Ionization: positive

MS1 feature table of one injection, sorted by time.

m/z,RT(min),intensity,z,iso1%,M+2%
638.477,17.52,1.6e1,-,-,-
609.424,17.52,1.5e1,-,-,-
582.557,17.53,7.3e1,-,-,-
642.551,17.53,4.1e1,-,-,-
401.911,17.53,3.0e1,-,-,-
518.440,17.53,2.8e1,-,-,-
455.285,17.53,1.9e1,-,-,-
756.672,17.53,1.8e1,-,-,-
644.567,17.54,6.1e1,-,-,-
617.533,17.54,5.1e1,-,-,-
637.598,17.54,4.8e1,-,-,-
649.583,17.54,4.7e1,-,-,-
615.498,17.54,3.6e1,-,-,-
634.819,17.54,1.9e1,-,-,-
564.506,17.55,7.4e1,-,-,-
593.539,17.55,6.2e1,-,-,-
273.161,17.55,5.4e1,-,-,-
1022.562,17.55,3.6e1,-,-,-
512.486,17.55,3.6e1,-,-,-
645.552,17.55,3.3e1,-,-,-
677.628,17.55,3.3e1,-,-,-
532.456,17.55,2.8e1,-,-,-
509.451,17.55,2.3e1,-,-,-
557.431,17.55,2.2e1,-,-,-
147.937,17.55,1.2e1,-,-,-
674.596,17.55,5.3e1,-,-,-
649.599,17.55,5.2e1,-,-,-
680.630,17.55,5.1e1,-,-,-
633.569,17.55,4.7e1,-,-,-
229.135,17.55,4.2e1,-,-,-
619.568,17.55,3.7e1,-,-,-
670.574,17.55,3.7e1,-,-,-
600.505,17.55,3.6e1,-,-,-
569.545,17.55,3.1e1,-,-,-
662.599,17.56,7.5e1,-,-,-
602.518,17.56,5.8e1,-,-,-
182.192,17.56,4.6e1,-,-,-
549.475,17.56,3.7e1,-,-,-
583.547,17.56,3.4e1,-,-,-
587.479,17.56,3.2e1,-,-,-
684.582,17.56,3.2e1,-,-,-
496.448,17.56,3.1e1,-,-,-
421.316,17.56,2.4e1,-,-,-
616.521,17.57,6.1e1,-,-,-
630.535,17.57,5.3e1,-,-,-
688.610,17.57,5.3e1,-,-,-
607.548,17.57,4.8e1,-,-,-
182.187,17.57,3.5e1,-,-,-
730.641,17.57,2.9e1,-,-,-
599.463,17.57,2.7e1,-,-,-
544.453,17.57,2.6e1,-,-,-
466.408,17.57,2.0e1,-,-,-
136.024,17.57,1.4e1,-,-,-
259.133,17.57,1.2e1,-,-,-
124.091,17.57,1.1e1,-,-,-
631.545,17.58,4.8e1,-,-,-
591.514,17.58,4.4e1,-,-,-
102.132,17.58,4.1e1,-,-,-
718.664,17.58,3.6e1,-,-,-
510.457,17.58,3.2e1,-,-,-
714.624,17.58,3.0e1,-,-,-
673.596,17.58,1.8e1,-,-,-
727.621,17.58,1.8e1,-,-,-
938.698,17.58,1.5e1,-,-,-
538.494,17.59,5.2e1,-,-,-
706.636,17.59,4.4e1,-,-,-
574.496,17.59,3.8e1,-,-,-
572.499,17.59,3.2e1,-,-,-
642.549,17.60,3.8e1,-,-,-
587.489,17.60,3.8e1,-,-,-
338.324,17.60,2.9e1,-,-,-
215.127,17.60,2.4e1,-,-,-
468.074,17.61,7.2e1,-,-,-
672.583,17.61,4.4e1,-,-,-
215.119,17.61,2.8e1,-,-,-
689.619,17.61,2.7e1,-,-,-
660.586,17.61,6.5e1,-,-,-
698.597,17.61,2.9e1,-,-,-
659.594,17.61,2.9e1,-,-,-
598.785,17.61,2.3e1,-,-,-
145.991,17.61,2.2e1,-,-,-
605.523,17.62,4.1e1,-,-,-
326.864,17.62,3.9e1,-,-,-
622.389,17.62,3.8e1,-,-,-
841.742,17.62,2.4e1,-,-,-
578.520,17.63,7.1e1,-,-,-
870.716,17.63,5.4e1,-,-,-
615.513,17.63,3.5e1,-,-,-
909.723,17.64,3.1e1,-,-,-
655.548,17.64,2.5e1,-,-,-
802.723,17.65,6.7e1,-,-,-
741.808,17.65,5.8e1,-,-,-
550.497,17.65,5.1e1,-,-,-
1006.683,17.65,4.8e1,-,-,-
572.473,17.65,2.5e1,-,-,-
102.095,17.65,1.9e1,-,-,-
605.861,17.66,6.0e1,-,-,-
809.802,17.66,5.4e1,-,-,-
629.538,17.66,3.1e1,-,-,-
738.623,17.66,1.6e1,-,-,-
